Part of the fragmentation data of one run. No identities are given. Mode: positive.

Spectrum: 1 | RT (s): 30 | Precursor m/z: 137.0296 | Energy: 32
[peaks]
118.9434|100
95.0862|95
74.9529|93
90.9486|54
81.0698|50
82.9050|43
88.9328|35
55.9352|30
END

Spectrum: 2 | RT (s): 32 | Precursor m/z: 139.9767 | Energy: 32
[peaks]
74.0965|100
96.0786|22
114.0895|17
112.0388|3
113.9532|2
END

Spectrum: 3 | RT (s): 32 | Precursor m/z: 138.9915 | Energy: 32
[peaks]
74.0965|100
95.0853|66
83.0488|64
93.0696|57
95.0485|53
121.1017|51
121.0275|41
54.0367|30
97.0654|30
END

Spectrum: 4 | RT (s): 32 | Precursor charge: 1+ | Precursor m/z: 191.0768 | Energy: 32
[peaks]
191.0769|100
END

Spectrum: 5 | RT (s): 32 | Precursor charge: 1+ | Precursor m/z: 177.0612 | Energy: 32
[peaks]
177.0613|100
90.9762|1
END

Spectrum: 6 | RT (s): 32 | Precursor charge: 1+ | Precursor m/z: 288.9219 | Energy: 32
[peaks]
90.9768|100
220.9346|53
END

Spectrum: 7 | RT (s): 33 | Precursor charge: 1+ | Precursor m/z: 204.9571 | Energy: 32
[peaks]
90.9768|100
130.1420|10
113.1159|6
129.1397|4
112.1123|4
END

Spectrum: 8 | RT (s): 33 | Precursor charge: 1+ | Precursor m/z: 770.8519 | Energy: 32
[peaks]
226.9517|100
158.9643|48
90.9768|43
362.9266|26
430.9142|15
294.9392|5
END

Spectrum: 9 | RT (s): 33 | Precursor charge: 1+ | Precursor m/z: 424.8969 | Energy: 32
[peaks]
220.9346|100
90.9768|91
288.9217|75
106.9504|4
158.9649|3
END

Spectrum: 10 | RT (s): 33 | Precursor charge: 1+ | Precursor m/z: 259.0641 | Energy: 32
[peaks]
191.0768|100
122.9247|27
END

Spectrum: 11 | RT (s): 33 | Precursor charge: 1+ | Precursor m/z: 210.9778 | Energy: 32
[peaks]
90.9768|100
142.9908|5
END

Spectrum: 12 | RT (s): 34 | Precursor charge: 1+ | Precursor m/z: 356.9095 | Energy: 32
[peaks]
220.9349|100
90.9768|98
288.9228|51
220.9837|5
106.9506|3
END

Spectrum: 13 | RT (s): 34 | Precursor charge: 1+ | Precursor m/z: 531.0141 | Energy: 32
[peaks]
191.0768|100
327.0514|25
259.0639|6
122.9248|5
END

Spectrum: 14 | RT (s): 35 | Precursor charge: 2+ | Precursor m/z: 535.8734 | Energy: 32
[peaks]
90.9768|100
226.9514|78
300.8955|77
158.9640|75
232.9080|68
368.8828|48
436.8705|43
504.8564|37
164.9210|28
572.8464|22
END

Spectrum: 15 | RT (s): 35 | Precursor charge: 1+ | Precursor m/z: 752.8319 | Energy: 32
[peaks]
226.9517|100
90.9768|71
216.9230|70
218.9201|62
158.9643|58
80.9480|37
82.9450|30
412.8542|26
352.8967|16
344.8661|16
END

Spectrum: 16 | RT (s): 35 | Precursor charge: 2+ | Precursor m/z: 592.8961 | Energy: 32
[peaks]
226.9516|100
158.9644|67
90.9768|61
218.9200|40
216.9225|26
82.9451|11
362.9287|10
354.8927|10
422.8804|9
227.9546|9
END

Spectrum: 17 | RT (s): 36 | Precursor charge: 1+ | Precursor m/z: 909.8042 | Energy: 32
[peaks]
90.9767|100
226.9517|94
158.9641|78
216.9230|65
80.9480|37
218.9206|28
96.9218|18
82.9450|17
191.0761|14
232.8973|13
END

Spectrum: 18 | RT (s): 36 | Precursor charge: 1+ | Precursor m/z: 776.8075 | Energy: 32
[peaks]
90.9767|100
216.9229|79
226.9514|78
158.9643|64
80.9480|54
232.8975|37
218.9201|29
96.9218|27
242.9254|22
82.9449|20
END

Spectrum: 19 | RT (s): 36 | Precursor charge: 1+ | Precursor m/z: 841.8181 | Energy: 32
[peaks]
90.9768|100
216.9228|82
226.9516|81
158.9643|71
80.9479|58
96.9221|38
218.9209|36
82.9448|30
191.0766|21
206.8933|19
END

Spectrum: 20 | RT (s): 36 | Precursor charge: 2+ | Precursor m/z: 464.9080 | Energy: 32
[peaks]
82.9451|100
218.9200|89
80.9481|59
90.9768|55
216.9232|53
96.9218|51
208.8908|30
210.8882|27
200.0412|24
158.9646|21
END

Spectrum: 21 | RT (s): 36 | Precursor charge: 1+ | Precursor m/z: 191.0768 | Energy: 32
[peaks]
191.0779|100
80.9481|19
173.0300|12
84.0819|2
62.9821|1
END

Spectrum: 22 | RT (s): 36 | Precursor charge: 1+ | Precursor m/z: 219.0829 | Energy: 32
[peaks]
82.9450|100
219.0831|66
159.0506|33
90.9769|31
177.0613|16
118.0512|4
100.8929|3
END

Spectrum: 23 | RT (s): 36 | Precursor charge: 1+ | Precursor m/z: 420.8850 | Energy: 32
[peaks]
54.9976|100
END

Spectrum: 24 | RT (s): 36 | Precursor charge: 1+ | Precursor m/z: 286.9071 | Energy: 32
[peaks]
112.8959|100
65.2753|20
END

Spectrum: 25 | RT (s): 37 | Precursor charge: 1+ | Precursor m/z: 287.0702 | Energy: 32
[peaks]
169.9844|100
112.8965|75
174.4969|18
144.7862|17
76.6234|17
END

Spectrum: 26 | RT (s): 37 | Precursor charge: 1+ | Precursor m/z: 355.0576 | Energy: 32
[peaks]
177.0244|100
80.9479|76
120.0031|67
196.8641|33
302.7715|29
138.9063|27
145.9187|24
END

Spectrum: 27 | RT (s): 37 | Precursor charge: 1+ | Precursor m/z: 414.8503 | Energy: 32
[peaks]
191.0401|100
177.0249|97
150.0135|72
78.0638|68
END

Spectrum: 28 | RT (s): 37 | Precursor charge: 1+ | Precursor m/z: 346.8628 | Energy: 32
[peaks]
199.9921|100
191.0410|38
192.0445|21
177.0241|20
178.0278|20
200.0350|16
302.7773|10
330.0126|10
205.8848|10
158.2067|9
END

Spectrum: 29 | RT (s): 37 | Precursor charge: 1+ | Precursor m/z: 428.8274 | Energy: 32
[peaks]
191.0412|100
260.0274|46
198.9762|20
80.9482|19
167.9810|13
196.8680|11
280.0935|9
71.9999|8
259.9088|8
END

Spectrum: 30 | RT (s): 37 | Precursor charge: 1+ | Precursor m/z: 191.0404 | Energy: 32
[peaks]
191.0405|100
173.0299|14
62.9818|1
77.9269|1
END

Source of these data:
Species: Homo sapiens
MS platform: Thermo Q Exactive HF-X Orbitrap
Run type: standard
Material: NIST SRM 1950 blood plasma
Sample: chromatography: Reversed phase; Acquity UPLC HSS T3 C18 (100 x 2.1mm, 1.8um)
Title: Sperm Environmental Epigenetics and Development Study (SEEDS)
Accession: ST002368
